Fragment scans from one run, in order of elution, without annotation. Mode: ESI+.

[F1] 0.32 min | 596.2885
mz 561.220 intensity 1.00
mz 433.182 intensity 0.72
mz 217.094 intensity 0.59
mz 173.069 intensity 0.41
mz 579.231 intensity 0.40
mz 389.157 intensity 0.37
mz 155.060 intensity 0.23
mz 345.135 intensity 0.20
mz 451.188 intensity 0.16
mz 235.104 intensity 0.08
mz 543.211 intensity 0.08
mz 323.149 intensity 0.06
mz 327.122 intensity 0.06
mz 371.142 intensity 0.04
mz 111.038 intensity 0.03
mz 261.118 intensity 0.03
mz 309.111 intensity 0.03
mz 199.086 intensity 0.03
mz 363.143 intensity 0.02
mz 516.274 intensity 0.02
mz 587.746 intensity 0.02
mz 549.728 intensity 0.02
mz 578.741 intensity 0.02
mz 559.415 intensity 0.02
mz 129.048 intensity 0.01
mz 517.244 intensity 0.01
mz 403.134 intensity 0.01
mz 231.071 intensity 0.01

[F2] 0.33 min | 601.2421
mz 601.251 intensity 1.00
mz 566.280 intensity 0.20
mz 173.082 intensity 0.16
mz 434.214 intensity 0.16
mz 155.070 intensity 0.15
mz 217.108 intensity 0.14
mz 389.183 intensity 0.13
mz 584.310 intensity 0.10
mz 433.206 intensity 0.10
mz 466.195 intensity 0.09
mz 477.234 intensity 0.07
mz 390.176 intensity 0.07
mz 174.089 intensity 0.06
mz 262.137 intensity 0.06
mz 435.215 intensity 0.06
mz 478.239 intensity 0.05
mz 261.133 intensity 0.05
mz 406.178 intensity 0.04
mz 434.198 intensity 0.04
mz 218.107 intensity 0.04
mz 313.115 intensity 0.04
mz 156.071 intensity 0.04
mz 111.044 intensity 0.04
mz 522.264 intensity 0.04
mz 350.193 intensity 0.03
mz 390.196 intensity 0.03
mz 592.743 intensity 0.03
mz 583.252 intensity 0.03
mz 438.254 intensity 0.03
mz 133.088 intensity 0.03
mz 129.058 intensity 0.02
mz 336.042 intensity 0.02
mz 565.309 intensity 0.02
mz 317.143 intensity 0.02
mz 316.159 intensity 0.02
mz 548.219 intensity 0.02

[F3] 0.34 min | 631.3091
mz 631.312 intensity 1.00
mz 299.137 intensity 0.83
mz 513.213 intensity 0.58
mz 433.208 intensity 0.54
mz 217.106 intensity 0.53
mz 155.070 intensity 0.32
mz 173.080 intensity 0.31
mz 613.231 intensity 0.24
mz 389.178 intensity 0.22
mz 512.206 intensity 0.22
mz 315.097 intensity 0.19
mz 345.153 intensity 0.16
mz 477.231 intensity 0.16
mz 605.279 intensity 0.15
mz 622.801 intensity 0.13
mz 301.119 intensity 0.12
mz 613.796 intensity 0.11
mz 571.217 intensity 0.11
mz 527.757 intensity 0.10
mz 302.125 intensity 0.08
mz 614.234 intensity 0.08
mz 549.765 intensity 0.08
mz 589.227 intensity 0.08
mz 261.133 intensity 0.07
mz 587.258 intensity 0.07
mz 453.190 intensity 0.07
mz 558.771 intensity 0.07
mz 561.256 intensity 0.07
mz 283.106 intensity 0.06
mz 531.220 intensity 0.06
mz 327.138 intensity 0.06
mz 331.127 intensity 0.05
mz 255.114 intensity 0.05
mz 316.150 intensity 0.05
mz 614.274 intensity 0.05
mz 208.102 intensity 0.05

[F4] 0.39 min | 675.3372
mz 675.334 intensity 1.00
mz 657.169 intensity 0.28
mz 577.219 intensity 0.21
mz 495.177 intensity 0.11
mz 615.244 intensity 0.09
mz 292.876 intensity 0.09
mz 136.939 intensity 0.08
mz 639.152 intensity 0.07
mz 511.152 intensity 0.06
mz 294.878 intensity 0.06
mz 433.204 intensity 0.06
mz 649.305 intensity 0.05
mz 657.818 intensity 0.05
mz 657.134 intensity 0.05
mz 155.070 intensity 0.05
mz 375.182 intensity 0.04
mz 112.895 intensity 0.04
mz 389.178 intensity 0.04
mz 268.829 intensity 0.04
mz 217.103 intensity 0.04
mz 356.040 intensity 0.03
mz 510.931 intensity 0.03
mz 300.942 intensity 0.03
mz 658.218 intensity 0.03
mz 626.262 intensity 0.03
mz 516.831 intensity 0.03
mz 315.140 intensity 0.03
mz 166.949 intensity 0.03
mz 114.892 intensity 0.02
mz 657.843 intensity 0.02
mz 615.206 intensity 0.02
mz 592.985 intensity 0.02
mz 576.956 intensity 0.02
mz 510.760 intensity 0.02
mz 273.121 intensity 0.02
mz 465.959 intensity 0.02

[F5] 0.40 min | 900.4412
mz 802.714 intensity 1.00
mz 704.716 intensity 0.67
mz 540.719 intensity 0.66
mz 292.884 intensity 0.51
mz 234.923 intensity 0.48
mz 564.757 intensity 0.47
mz 318.925 intensity 0.39
mz 450.818 intensity 0.39
mz 433.205 intensity 0.38
mz 622.717 intensity 0.36
mz 442.746 intensity 0.35
mz 865.422 intensity 0.35
mz 426.758 intensity 0.32
mz 720.691 intensity 0.31
mz 389.182 intensity 0.30
mz 136.942 intensity 0.30
mz 720.868 intensity 0.29
mz 548.758 intensity 0.29
mz 802.658 intensity 0.28
mz 649.321 intensity 0.27
mz 512.869 intensity 0.26
mz 236.912 intensity 0.26
mz 474.853 intensity 0.25
mz 292.872 intensity 0.25
mz 532.812 intensity 0.25
mz 883.422 intensity 0.23
mz 496.901 intensity 0.22
mz 570.810 intensity 0.22
mz 802.860 intensity 0.22
mz 448.835 intensity 0.21
mz 865.391 intensity 0.20
mz 480.927 intensity 0.20
mz 466.778 intensity 0.20
mz 638.842 intensity 0.19
mz 883.406 intensity 0.18
mz 218.948 intensity 0.18

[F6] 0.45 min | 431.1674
mz 234.917 intensity 1.00
mz 431.167 intensity 0.90
mz 136.940 intensity 0.88
mz 332.894 intensity 0.78
mz 370.999 intensity 0.03
mz 331.838 intensity 0.01

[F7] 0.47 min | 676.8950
mz 578.902 intensity 1.00
mz 316.919 intensity 0.99
mz 480.924 intensity 0.60
mz 496.900 intensity 0.55
mz 218.941 intensity 0.46
mz 300.945 intensity 0.39
mz 136.940 intensity 0.35
mz 234.917 intensity 0.34
mz 398.922 intensity 0.32
mz 332.894 intensity 0.22
mz 668.286 intensity 0.20
mz 414.896 intensity 0.14
mz 594.879 intensity 0.14
mz 512.878 intensity 0.09
mz 382.950 intensity 0.08
mz 616.803 intensity 0.06
mz 308.847 intensity 0.05
mz 383.003 intensity 0.04
mz 481.187 intensity 0.04
mz 284.972 intensity 0.04
mz 616.826 intensity 0.04
mz 668.780 intensity 0.03
mz 202.971 intensity 0.03
mz 518.816 intensity 0.03
mz 480.984 intensity 0.03
mz 428.929 intensity 0.03
mz 659.153 intensity 0.03
mz 210.871 intensity 0.03
mz 646.804 intensity 0.03
mz 176.874 intensity 0.02
mz 579.068 intensity 0.02
mz 420.875 intensity 0.02
mz 578.740 intensity 0.02
mz 398.991 intensity 0.02
mz 616.891 intensity 0.02
mz 160.904 intensity 0.02

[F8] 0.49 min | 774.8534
mz 316.920 intensity 1.00
mz 496.898 intensity 0.73
mz 676.879 intensity 0.66
mz 512.854 intensity 0.55
mz 480.924 intensity 0.55
mz 578.889 intensity 0.54
mz 594.869 intensity 0.50
mz 414.896 intensity 0.40
mz 676.986 intensity 0.40
mz 433.197 intensity 0.38
mz 578.913 intensity 0.37
mz 218.944 intensity 0.29
mz 714.775 intensity 0.29
mz 398.919 intensity 0.28
mz 766.374 intensity 0.25
mz 217.110 intensity 0.21
mz 425.131 intensity 0.21
mz 676.807 intensity 0.20
mz 450.820 intensity 0.19
mz 332.896 intensity 0.19
mz 389.167 intensity 0.18
mz 173.083 intensity 0.16
mz 234.912 intensity 0.16
mz 605.283 intensity 0.15
mz 300.947 intensity 0.15
mz 155.069 intensity 0.13
mz 748.826 intensity 0.13
mz 743.725 intensity 0.12
mz 714.878 intensity 0.12
mz 714.682 intensity 0.12
mz 652.707 intensity 0.12
mz 616.794 intensity 0.11
mz 616.843 intensity 0.11
mz 496.919 intensity 0.10
mz 208.109 intensity 0.09

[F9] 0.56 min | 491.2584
mz 491.262 intensity 1.00
mz 409.161 intensity 0.75
mz 59.062 intensity 0.18
mz 443.235 intensity 0.06
mz 399.167 intensity 0.05
mz 431.138 intensity 0.04
mz 431.155 intensity 0.02
mz 392.913 intensity 0.02
mz 368.991 intensity 0.02
mz 387.011 intensity 0.02
mz 294.928 intensity 0.02
mz 376.251 intensity 0.02
mz 425.139 intensity 0.02
mz 474.324 intensity 0.02
mz 228.189 intensity 0.01
mz 305.140 intensity 0.01
mz 428.933 intensity 0.01
mz 430.936 intensity 0.01
mz 435.226 intensity 0.01
mz 104.105 intensity 0.01

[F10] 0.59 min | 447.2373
mz 447.241 intensity 1.00
mz 59.063 intensity 0.30
mz 430.190 intensity 0.13
mz 195.036 intensity 0.07
mz 253.093 intensity 0.06
mz 60.068 intensity 0.05
mz 429.332 intensity 0.05
mz 401.337 intensity 0.04
mz 119.084 intensity 0.04
mz 429.010 intensity 0.03
mz 416.218 intensity 0.03
mz 383.309 intensity 0.03
mz 133.067 intensity 0.02
mz 105.071 intensity 0.02
mz 429.317 intensity 0.02
mz 429.192 intensity 0.02
mz 415.200 intensity 0.02
mz 120.091 intensity 0.02
mz 411.301 intensity 0.01
mz 135.078 intensity 0.01
mz 412.180 intensity 0.01
mz 129.056 intensity 0.01
mz 106.072 intensity 0.01
mz 387.109 intensity 0.01
mz 371.052 intensity 0.01
mz 369.314 intensity 0.01
mz 368.984 intensity 0.01
mz 326.177 intensity 0.01
mz 277.209 intensity 0.01
mz 61.068 intensity 0.01
mz 273.213 intensity 0.01
mz 253.199 intensity 0.01
mz 81.075 intensity 0.01
mz 189.075 intensity 0.01
mz 116.967 intensity 0.01
mz 171.075 intensity 0.01

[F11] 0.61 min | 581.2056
mz 195.035 intensity 1.00
mz 116.968 intensity 0.09
mz 295.112 intensity 0.04
mz 167.153 intensity 0.03
mz 253.097 intensity 0.03
mz 437.193 intensity 0.02
mz 521.144 intensity 0.02
mz 477.163 intensity 0.01
mz 134.977 intensity 0.01
mz 167.133 intensity 0.01
mz 521.303 intensity 0.01
mz 503.299 intensity 0.01
mz 152.990 intensity 0.01
mz 463.210 intensity 0.01

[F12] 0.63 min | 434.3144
mz 417.217 intensity 1.00
mz 119.086 intensity 0.45
mz 120.089 intensity 0.29
mz 434.310 intensity 0.24
mz 135.080 intensity 0.19
mz 136.084 intensity 0.13
mz 121.092 intensity 0.08
mz 283.143 intensity 0.07
mz 282.141 intensity 0.05
mz 137.086 intensity 0.05
mz 107.086 intensity 0.04
mz 59.063 intensity 0.03
mz 416.213 intensity 0.03
mz 281.137 intensity 0.03
mz 108.089 intensity 0.02
mz 129.055 intensity 0.02
mz 399.203 intensity 0.02
mz 69.036 intensity 0.02
mz 297.120 intensity 0.02
mz 147.066 intensity 0.01
mz 91.055 intensity 0.01

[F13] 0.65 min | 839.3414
mz 453.166 intensity 1.00
mz 425.135 intensity 0.26
mz 839.333 intensity 0.10

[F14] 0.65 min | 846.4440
mz 415.209 intensity 1.00
mz 432.236 intensity 0.43
mz 846.437 intensity 0.16
mz 119.086 intensity 0.12
mz 281.138 intensity 0.09
mz 135.080 intensity 0.04
mz 295.117 intensity 0.02
mz 397.199 intensity 0.02
mz 413.886 intensity 0.01

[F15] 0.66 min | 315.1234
mz 149.058 intensity 1.00
mz 255.109 intensity 0.40
mz 254.976 intensity 0.33
mz 297.131 intensity 0.32
mz 244.217 intensity 0.23
mz 227.120 intensity 0.21
mz 227.184 intensity 0.14
mz 187.107 intensity 0.13
mz 233.000 intensity 0.11
mz 250.070 intensity 0.09
mz 222.906 intensity 0.08
mz 58.065 intensity 0.07
mz 111.059 intensity 0.06
mz 249.826 intensity 0.06
mz 241.129 intensity 0.06
mz 217.121 intensity 0.06
mz 201.160 intensity 0.05
mz 105.034 intensity 0.05
mz 131.087 intensity 0.04
mz 222.800 intensity 0.03
mz 211.098 intensity 0.03
mz 98.976 intensity 0.02
mz 59.059 intensity 0.01

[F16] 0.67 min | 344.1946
mz 59.062 intensity 1.00
mz 344.197 intensity 0.84
mz 286.144 intensity 0.75
mz 327.077 intensity 0.38
mz 201.053 intensity 0.31
mz 85.029 intensity 0.15
mz 327.012 intensity 0.11
mz 285.204 intensity 0.10
mz 98.985 intensity 0.08
mz 327.198 intensity 0.07
mz 251.002 intensity 0.07
mz 171.042 intensity 0.05
mz 175.009 intensity 0.04
mz 135.046 intensity 0.04
mz 143.047 intensity 0.03
mz 309.250 intensity 0.03
mz 152.061 intensity 0.02
mz 174.987 intensity 0.02
mz 183.171 intensity 0.02
mz 115.055 intensity 0.02
mz 215.028 intensity 0.02
mz 109.103 intensity 0.02
mz 291.233 intensity 0.02
mz 60.083 intensity 0.02
mz 133.085 intensity 0.02
mz 195.138 intensity 0.02
mz 144.099 intensity 0.02
mz 89.062 intensity 0.01
mz 173.060 intensity 0.01
mz 174.993 intensity 0.01
mz 233.039 intensity 0.01
mz 69.070 intensity 0.01

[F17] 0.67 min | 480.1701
mz 195.036 intensity 1.00
mz 480.172 intensity 0.30
mz 286.145 intensity 0.24
mz 116.968 intensity 0.12
mz 445.330 intensity 0.10
mz 427.328 intensity 0.08
mz 463.336 intensity 0.06
mz 201.053 intensity 0.04
mz 463.173 intensity 0.04
mz 325.254 intensity 0.03
mz 463.143 intensity 0.03
mz 134.982 intensity 0.03
mz 281.046 intensity 0.02
mz 244.225 intensity 0.02
mz 329.240 intensity 0.02
mz 409.322 intensity 0.01
mz 399.331 intensity 0.01
mz 187.101 intensity 0.01
mz 114.949 intensity 0.01
mz 152.989 intensity 0.01
mz 223.165 intensity 0.01

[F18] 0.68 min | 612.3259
mz 198.128 intensity 1.00
mz 612.330 intensity 0.62
mz 552.133 intensity 0.20
mz 195.036 intensity 0.19
mz 196.037 intensity 0.10
mz 198.152 intensity 0.05
mz 454.173 intensity 0.04
mz 453.160 intensity 0.04
mz 437.197 intensity 0.04
mz 286.145 intensity 0.03
mz 116.966 intensity 0.03
mz 346.018 intensity 0.03
mz 454.182 intensity 0.03
mz 357.079 intensity 0.03
mz 198.180 intensity 0.02
mz 415.217 intensity 0.02
mz 225.196 intensity 0.02
mz 181.111 intensity 0.02
mz 134.979 intensity 0.02
mz 91.057 intensity 0.01
mz 197.040 intensity 0.01
mz 418.211 intensity 0.01
mz 91.050 intensity 0.01
mz 286.154 intensity 0.01

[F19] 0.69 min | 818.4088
mz 415.211 intensity 1.00
mz 432.237 intensity 0.51
mz 387.181 intensity 0.22
mz 818.414 intensity 0.19
mz 404.208 intensity 0.12
mz 119.085 intensity 0.11
mz 281.140 intensity 0.05
mz 135.080 intensity 0.02
mz 397.203 intensity 0.02
mz 105.070 intensity 0.02
mz 267.122 intensity 0.02
mz 295.116 intensity 0.01

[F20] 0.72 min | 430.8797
mz 430.885 intensity 1.00
mz 320.919 intensity 0.33
mz 98.984 intensity 0.29
mz 208.951 intensity 0.28
mz 237.084 intensity 0.16
mz 318.917 intensity 0.16
mz 195.035 intensity 0.14
mz 210.945 intensity 0.13
mz 395.293 intensity 0.13
mz 133.064 intensity 0.12
mz 413.297 intensity 0.11
mz 377.280 intensity 0.05
mz 116.967 intensity 0.05
mz 119.081 intensity 0.04
mz 173.092 intensity 0.04
mz 74.999 intensity 0.03
mz 350.323 intensity 0.03
mz 297.130 intensity 0.03
mz 269.230 intensity 0.03
mz 367.307 intensity 0.03
mz 80.976 intensity 0.03
mz 297.145 intensity 0.03
mz 299.237 intensity 0.02
mz 135.085 intensity 0.02
mz 239.183 intensity 0.02
mz 369.007 intensity 0.02
mz 137.005 intensity 0.02
mz 269.181 intensity 0.01
mz 97.063 intensity 0.01
mz 95.084 intensity 0.01
mz 147.123 intensity 0.01
mz 135.113 intensity 0.01
mz 120.083 intensity 0.01
mz 414.187 intensity 0.01
mz 229.150 intensity 0.01
mz 210.970 intensity 0.01

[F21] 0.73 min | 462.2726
mz 462.273 intensity 1.00
mz 417.217 intensity 0.50
mz 119.084 intensity 0.24
mz 120.088 intensity 0.15
mz 416.214 intensity 0.09
mz 135.080 intensity 0.08
mz 136.084 intensity 0.05
mz 121.091 intensity 0.03
mz 283.142 intensity 0.03
mz 268.144 intensity 0.02
mz 445.125 intensity 0.02
mz 281.137 intensity 0.02
mz 282.139 intensity 0.02
mz 445.290 intensity 0.02
mz 137.085 intensity 0.02
mz 429.089 intensity 0.02
mz 147.068 intensity 0.01
mz 107.084 intensity 0.01
mz 341.015 intensity 0.01
mz 194.115 intensity 0.01
mz 399.212 intensity 0.01
mz 415.213 intensity 0.01
mz 134.067 intensity 0.01
mz 271.209 intensity 0.01
mz 443.985 intensity 0.01
mz 444.252 intensity 0.01
mz 184.069 intensity 0.01
mz 195.039 intensity 0.01
mz 130.056 intensity 0.01
mz 108.090 intensity 0.01
mz 69.033 intensity 0.01
mz 445.342 intensity 0.01
mz 324.984 intensity 0.01
mz 149.069 intensity 0.01

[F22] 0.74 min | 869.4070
mz 455.168 intensity 1.00
mz 454.170 intensity 0.61
mz 453.166 intensity 0.41
mz 437.194 intensity 0.01

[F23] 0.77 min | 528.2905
mz 415.212 intensity 1.00
mz 119.085 intensity 0.44
mz 493.373 intensity 0.20
mz 468.143 intensity 0.16
mz 100.112 intensity 0.14
mz 135.077 intensity 0.12
mz 327.201 intensity 0.12
mz 114.091 intensity 0.11
mz 511.380 intensity 0.10
mz 217.022 intensity 0.09
mz 511.363 intensity 0.08
mz 281.137 intensity 0.07
mz 493.409 intensity 0.06
mz 334.280 intensity 0.05
mz 281.148 intensity 0.04
mz 361.286 intensity 0.04
mz 334.301 intensity 0.04
mz 317.267 intensity 0.04
mz 177.107 intensity 0.04
mz 475.403 intensity 0.04
mz 457.352 intensity 0.04
mz 89.064 intensity 0.03
mz 281.249 intensity 0.03
mz 357.284 intensity 0.03
mz 343.259 intensity 0.03
mz 475.386 intensity 0.03
mz 147.064 intensity 0.03
mz 295.209 intensity 0.03
mz 129.053 intensity 0.03
mz 261.261 intensity 0.03
mz 457.293 intensity 0.03
mz 439.337 intensity 0.03
mz 145.100 intensity 0.02
mz 135.121 intensity 0.02
mz 135.092 intensity 0.02
mz 475.361 intensity 0.02

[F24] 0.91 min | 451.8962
mz 434.882 intensity 1.00
mz 322.917 intensity 0.20
mz 98.985 intensity 0.16
mz 210.950 intensity 0.14
mz 324.913 intensity 0.07
mz 320.920 intensity 0.07
mz 212.948 intensity 0.05
mz 208.954 intensity 0.05

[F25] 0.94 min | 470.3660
mz 470.364 intensity 1.00
mz 453.345 intensity 0.67
mz 389.343 intensity 0.22
mz 327.203 intensity 0.20
mz 435.346 intensity 0.20
mz 417.335 intensity 0.19
mz 133.086 intensity 0.13
mz 407.355 intensity 0.09
mz 89.061 intensity 0.08
mz 435.319 intensity 0.07
mz 177.116 intensity 0.06
mz 399.321 intensity 0.05
mz 375.327 intensity 0.05
mz 393.338 intensity 0.04
mz 323.141 intensity 0.03
mz 259.226 intensity 0.03
mz 379.213 intensity 0.03
mz 184.066 intensity 0.02
mz 453.299 intensity 0.02
mz 186.079 intensity 0.02
mz 245.234 intensity 0.02
mz 285.225 intensity 0.02
mz 161.138 intensity 0.01
mz 397.220 intensity 0.01
mz 137.095 intensity 0.01
mz 361.344 intensity 0.01
mz 417.307 intensity 0.01
mz 305.239 intensity 0.01
mz 71.087 intensity 0.01
mz 281.217 intensity 0.01
mz 231.172 intensity 0.01
mz 127.107 intensity 0.01
mz 81.071 intensity 0.01
mz 117.089 intensity 0.01
mz 421.702 intensity 0.01
mz 151.151 intensity 0.01

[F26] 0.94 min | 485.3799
mz 432.353 intensity 1.00
mz 450.367 intensity 0.68
mz 404.359 intensity 0.66
mz 468.374 intensity 0.62
mz 414.344 intensity 0.52
mz 467.366 intensity 0.29
mz 443.231 intensity 0.16
mz 390.344 intensity 0.14
mz 449.366 intensity 0.13
mz 195.032 intensity 0.12
mz 291.274 intensity 0.09
mz 291.237 intensity 0.08
mz 389.339 intensity 0.07
mz 292.241 intensity 0.07
mz 372.328 intensity 0.06
mz 247.165 intensity 0.06
mz 274.256 intensity 0.06
mz 396.344 intensity 0.06
mz 388.338 intensity 0.06
mz 413.330 intensity 0.05
mz 281.260 intensity 0.05
mz 431.347 intensity 0.05
mz 123.118 intensity 0.05
mz 59.060 intensity 0.05
mz 365.137 intensity 0.05
mz 262.264 intensity 0.05
mz 179.186 intensity 0.04
mz 279.238 intensity 0.04
mz 403.371 intensity 0.04
mz 354.327 intensity 0.04
mz 305.257 intensity 0.04
mz 161.134 intensity 0.04
mz 149.131 intensity 0.03
mz 280.235 intensity 0.03
mz 263.199 intensity 0.03
mz 380.000 intensity 0.03

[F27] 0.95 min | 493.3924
mz 195.036 intensity 1.00
mz 59.062 intensity 0.66
mz 420.234 intensity 0.62
mz 475.372 intensity 0.57
mz 364.170 intensity 0.54
mz 451.168 intensity 0.53
mz 476.299 intensity 0.52
mz 363.171 intensity 0.42
mz 433.155 intensity 0.33
mz 331.126 intensity 0.31
mz 307.111 intensity 0.31
mz 217.021 intensity 0.29
mz 395.105 intensity 0.24
mz 251.057 intensity 0.18
mz 175.012 intensity 0.18
mz 308.115 intensity 0.18
mz 457.351 intensity 0.17
mz 475.303 intensity 0.16
mz 184.073 intensity 0.14
mz 377.090 intensity 0.14
mz 491.707 intensity 0.13
mz 476.273 intensity 0.13
mz 448.211 intensity 0.12
mz 387.187 intensity 0.11
mz 116.969 intensity 0.11
mz 451.191 intensity 0.10
mz 257.217 intensity 0.09
mz 432.877 intensity 0.09
mz 313.116 intensity 0.08
mz 299.164 intensity 0.07
mz 451.888 intensity 0.06
mz 419.228 intensity 0.06
mz 165.037 intensity 0.06
mz 308.098 intensity 0.05
mz 83.048 intensity 0.04
mz 185.079 intensity 0.04

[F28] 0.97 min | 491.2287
mz 491.231 intensity 1.00
mz 59.063 intensity 0.39
mz 473.356 intensity 0.09
mz 455.352 intensity 0.07
mz 430.886 intensity 0.05
mz 195.038 intensity 0.04
mz 413.340 intensity 0.03
mz 437.330 intensity 0.03
mz 405.256 intensity 0.03
mz 474.299 intensity 0.03
mz 371.211 intensity 0.03
mz 473.373 intensity 0.03
mz 377.273 intensity 0.03
mz 431.365 intensity 0.02
mz 133.099 intensity 0.02
mz 431.253 intensity 0.02
mz 208.955 intensity 0.02
mz 431.174 intensity 0.02
mz 473.259 intensity 0.02
mz 323.287 intensity 0.02
mz 387.256 intensity 0.02
mz 432.233 intensity 0.01
mz 427.357 intensity 0.01
mz 409.161 intensity 0.01
mz 368.988 intensity 0.01
mz 320.925 intensity 0.01
mz 311.196 intensity 0.01
mz 386.995 intensity 0.01
mz 432.211 intensity 0.01
mz 393.247 intensity 0.01
mz 371.162 intensity 0.01
mz 321.916 intensity 0.01
mz 175.118 intensity 0.01
mz 98.985 intensity 0.01
mz 267.191 intensity 0.01
mz 473.393 intensity 0.01

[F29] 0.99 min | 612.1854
mz 595.161 intensity 1.00
mz 612.185 intensity 0.56
mz 565.148 intensity 0.26
mz 539.094 intensity 0.07
mz 117.010 intensity 0.05
mz 393.082 intensity 0.04
mz 509.082 intensity 0.04
mz 401.339 intensity 0.03
mz 272.254 intensity 0.03
mz 407.007 intensity 0.02
mz 539.116 intensity 0.02
mz 595.391 intensity 0.01
mz 549.278 intensity 0.01
mz 230.248 intensity 0.01
mz 577.419 intensity 0.01
mz 559.368 intensity 0.01

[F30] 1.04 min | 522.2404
mz 449.150 intensity 1.00
mz 505.221 intensity 0.42
mz 393.089 intensity 0.37
mz 522.245 intensity 0.26
mz 337.027 intensity 0.14
mz 105.070 intensity 0.09
mz 265.109 intensity 0.06
mz 260.993 intensity 0.05
mz 385.159 intensity 0.04
mz 119.051 intensity 0.03
mz 479.218 intensity 0.02
mz 129.057 intensity 0.02
mz 319.932 intensity 0.02
mz 399.145 intensity 0.01
mz 466.167 intensity 0.01

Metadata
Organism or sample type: Homo sapiens
Study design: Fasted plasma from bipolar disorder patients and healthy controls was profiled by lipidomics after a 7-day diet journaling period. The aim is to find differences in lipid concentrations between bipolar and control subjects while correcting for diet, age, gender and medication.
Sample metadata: clinical group: bipolar disorder (type I); material: fasted plasma; method: positive mode QTOF
Dataset: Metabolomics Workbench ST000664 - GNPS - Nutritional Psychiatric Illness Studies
